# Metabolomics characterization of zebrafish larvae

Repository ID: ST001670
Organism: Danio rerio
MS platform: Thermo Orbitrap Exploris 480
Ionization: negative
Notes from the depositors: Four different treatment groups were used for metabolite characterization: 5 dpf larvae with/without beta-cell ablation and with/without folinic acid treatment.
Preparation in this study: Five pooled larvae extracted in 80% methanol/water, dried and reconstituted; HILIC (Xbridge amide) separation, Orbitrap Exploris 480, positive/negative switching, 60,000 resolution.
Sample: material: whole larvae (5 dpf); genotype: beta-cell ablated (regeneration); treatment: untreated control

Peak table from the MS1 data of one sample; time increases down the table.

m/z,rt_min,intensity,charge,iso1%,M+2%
395.047,3.35,6.8e4,-,-,-
202.091,3.36,6.6e4,-,-,-
132.047,3.39,2.6e5,-,-,-
119.035,3.39,1.8e5,-,-,-
407.047,3.39,5.8e4,-,-,-
134.036,3.39,5.3e4,-,-,-
352.013,3.41,8.7e4,-,-,-
105.038,3.41,7.2e4,-,-,-
202.091,3.42,6.4e4,-,-,-
613.333,3.43,1.0e5,-,-,-
567.349,3.43,5.9e4,-,-,-
99.009,3.44,5.2e5,-,-,-
102.957,3.49,5.5e4,-,-,-
104.025,3.51,2.3e5,-,-,-
117.019,3.51,1.4e5,-,-,-
202.091,3.51,5.9e4,-,-,-
85.030,3.52,5.1e5,-,-,-
609.331,3.52,3.8e5,1,38,15
788.545,3.52,3.7e5,1,54,16
97.030,3.52,3.5e5,-,-,-
269.007,3.52,3.2e5,-,-,-
563.347,3.52,3.2e5,1,37,-
190.055,3.52,2.5e5,-,-,-
106.041,3.52,2.4e5,-,-,-
166.018,3.52,2.3e5,-,-,-
311.296,3.52,1.8e5,1,27,-
566.346,3.52,1.5e5,-,-,-
626.346,3.52,1.4e5,1,33,-
145.014,3.52,1.4e5,-,-,-
580.362,3.52,1.3e5,1,26,-
197.032,3.52,1.1e5,-,-,-
470.130,3.52,9.8e4,-,-,-
864.570,3.52,8.2e4,-,-,-
438.104,3.52,7.9e4,-,-,-
280.086,3.52,6.3e4,-,-,-
323.019,3.52,6.2e4,-,-,-
591.378,3.52,6.1e4,-,-,-
135.895,3.53,5.0e5,1,6,-
92.928,3.53,4.7e5,-,-,-
94.925,3.53,3.6e5,-,-,-
129.019,3.53,3.3e5,-,-,-
201.004,3.53,3.2e5,1,11,-
113.024,3.53,3.2e5,-,-,-
215.129,3.53,2.3e5,1,14,-
194.906,3.53,2.0e5,-,-,-
158.939,3.53,1.9e5,-,-,-
214.028,3.53,1.8e5,-,-,-
167.837,3.53,1.7e5,-,-,-
138.067,3.53,1.5e5,-,-,-
286.912,3.53,1.4e5,-,-,-
236.981,3.53,1.3e5,-,-,-
175.001,3.53,1.3e5,-,-,-
312.073,3.53,1.2e5,-,-,-
250.982,3.53,1.1e5,-,-,-
209.934,3.53,8.1e4,-,-,-
196.029,3.53,8.0e4,-,-,-
261.137,3.53,7.3e4,-,-,-
250.996,3.53,6.9e4,-,-,-
176.039,3.53,6.3e4,-,-,-
337.311,3.53,6.2e4,-,-,-
244.985,3.53,5.8e4,-,-,-
342.109,3.55,1.3e5,-,-,-
268.023,3.55,1.1e5,-,-,-
221.030,3.56,2.3e5,-,-,-
222.983,3.56,1.5e5,-,-,-
295.052,3.57,8.9e4,-,-,-
80.975,3.58,1.0e5,-,-,-
93.021,3.59,1.5e5,-,-,-
85.004,3.60,6.1e5,-,-,-
116.929,3.60,5.7e5,-,-,-
108.902,3.60,7.1e4,-,-,-
247.038,3.60,5.5e4,-,-,-
378.077,3.61,2.6e5,-,-,-
377.084,3.61,1.6e5,-,-,-
315.075,3.61,6.3e4,-,-,-
371.105,3.61,5.3e4,-,-,-
558.313,3.62,4.3e5,1,37,-
293.055,3.62,2.4e5,-,-,-
218.970,3.62,1.6e5,-,-,-
374.222,3.62,1.6e5,-,-,-
277.060,3.62,1.5e5,-,-,-
578.282,3.62,7.3e4,-,-,-
782.477,3.62,6.9e4,1,57,-
224.082,3.62,6.5e4,-,-,-
157.014,3.62,6.3e4,-,-,-
258.055,3.65,4.4e5,-,-,-
97.030,3.65,2.9e5,-,-,-
822.578,3.65,1.8e5,1,42,42
185.004,3.65,1.8e5,-,-,-
860.500,3.65,1.7e5,1,51,45
372.304,3.65,1.1e5,-,-,-
132.946,3.65,1.0e5,-,-,-
314.066,3.65,1.0e5,-,-,-
332.059,3.65,1.0e5,-,-,-
274.023,3.65,6.7e4,-,-,-
110.899,3.65,5.8e4,-,-,-
94.925,3.66,5.6e5,-,-,-
524.278,3.66,4.5e5,1,34,-
220.986,3.66,4.4e5,-,-,-
364.098,3.66,2.7e5,1,16,-
194.906,3.66,2.3e5,-,-,-
169.834,3.66,1.9e5,-,-,-
576.286,3.66,1.8e5,-,-,-
153.869,3.66,1.5e5,-,-,-
363.105,3.66,1.4e5,-,-,-
271.004,3.66,9.9e4,-,-,-
171.832,3.66,9.4e4,-,-,-
155.866,3.66,9.2e4,-,-,-
203.056,3.66,6.7e4,-,-,-
209.934,3.66,6.0e4,-,-,-
85.030,3.67,4.0e5,-,-,-
584.349,3.67,3.5e5,1,30,-
158.939,3.67,3.0e5,-,-,-
193.035,3.67,2.8e5,-,-,-
132.900,3.67,2.5e5,-,-,-
210.932,3.67,2.5e5,-,-,-
137.892,3.67,2.0e5,-,-,-
241.997,3.67,1.2e5,-,-,-
95.014,3.67,1.1e5,-,-,-
177.860,3.67,7.8e4,-,-,-
312.073,3.67,7.4e4,-,-,-
277.007,3.67,6.1e4,-,-,-
582.334,3.67,5.9e4,-,-,-
85.004,3.68,5.5e5,-,-,-
202.066,3.68,6.8e4,-,-,-
202.091,3.70,6.4e4,-,-,-
464.314,3.72,1.0e5,-,-,-
557.321,3.73,4.7e5,-,-,-
565.362,3.73,1.6e5,1,33,-
586.344,3.73,1.1e5,-,-,-
174.861,3.73,7.4e4,-,-,-
436.283,3.74,5.8e5,1,27,-
554.302,3.74,4.2e5,1,30,-
183.007,3.74,4.0e5,-,-,-
104.025,3.74,1.8e5,-,-,-
72.943,3.74,1.2e5,-,-,-
545.321,3.74,7.7e4,-,-,-
568.362,3.74,5.4e4,-,-,-
142.973,3.75,1.2e5,-,-,-
546.316,3.75,1.1e5,1,29,-
219.072,3.76,1.6e5,-,-,-
612.380,3.76,1.2e5,1,21,-
254.045,3.76,9.8e4,-,-,-
94.991,3.76,7.4e4,-,-,-
544.318,3.77,2.7e5,-,-,-
358.017,3.77,1.9e5,-,-,-
554.345,3.77,1.6e5,-,-,-
528.286,3.77,1.2e5,-,-,-
540.330,3.77,1.2e5,1,32,-
537.331,3.78,5.0e5,-,-,-
659.057,3.80,8.8e4,1,41,65
99.926,3.80,5.9e4,-,-,-
80.975,3.81,2.4e5,-,-,-
82.972,3.81,1.6e5,-,-,-
195.976,3.81,8.9e4,-,-,-
85.004,3.82,5.1e5,-,-,-
88.004,3.82,2.6e5,-,-,-
193.979,3.82,9.5e4,-,-,-
837.505,3.82,6.7e4,1,79,-
140.976,3.83,1.1e5,-,-,-
124.991,3.85,4.4e5,-,-,-
116.024,3.85,1.4e5,-,-,-
506.325,3.87,2.9e5,1,31,-
538.335,3.87,1.7e5,1,17,-
586.366,3.87,6.7e4,-,-,-
886.515,3.89,5.1e5,-,-,-
588.260,3.89,5.3e4,-,-,-
478.294,3.90,4.6e5,-,-,-
130.957,3.90,4.0e5,-,-,-
173.004,3.90,3.9e5,-,-,-
132.868,3.90,2.7e5,-,-,-
241.030,3.90,2.7e5,-,-,-
223.001,3.90,2.1e5,-,-,-
134.865,3.90,1.7e5,-,-,-
132.954,3.90,1.5e5,-,-,-
70.946,3.90,1.3e5,-,-,-
204.023,3.90,1.3e5,-,-,-
183.056,3.90,1.2e5,-,-,-
153.004,3.90,1.2e5,-,-,-
243.028,3.90,1.1e5,-,-,-
192.067,3.90,1.1e5,-,-,-
222.089,3.90,9.0e4,-,-,-
136.863,3.90,8.4e4,-,-,-
343.072,3.90,8.3e4,-,-,-
178.859,3.90,8.0e4,-,-,-
224.998,3.90,7.9e4,-,-,-
96.922,3.90,7.2e4,-,-,-
498.263,3.90,7.2e4,-,-,-
220.971,3.90,7.0e4,-,-,-
176.028,3.90,6.8e4,-,-,-
176.859,3.90,6.2e4,-,-,-
182.004,3.90,6.0e4,-,-,-
100.934,3.91,1.0e5,-,-,-
144.923,3.91,7.9e4,-,-,-
300.040,3.91,7.7e4,-,-,-
167.035,3.91,6.6e4,-,-,-
808.492,3.92,3.8e5,-,-,-
887.519,3.92,2.7e5,1,90,37
221.081,3.92,1.1e5,-,-,-
329.055,3.92,6.5e4,-,-,-
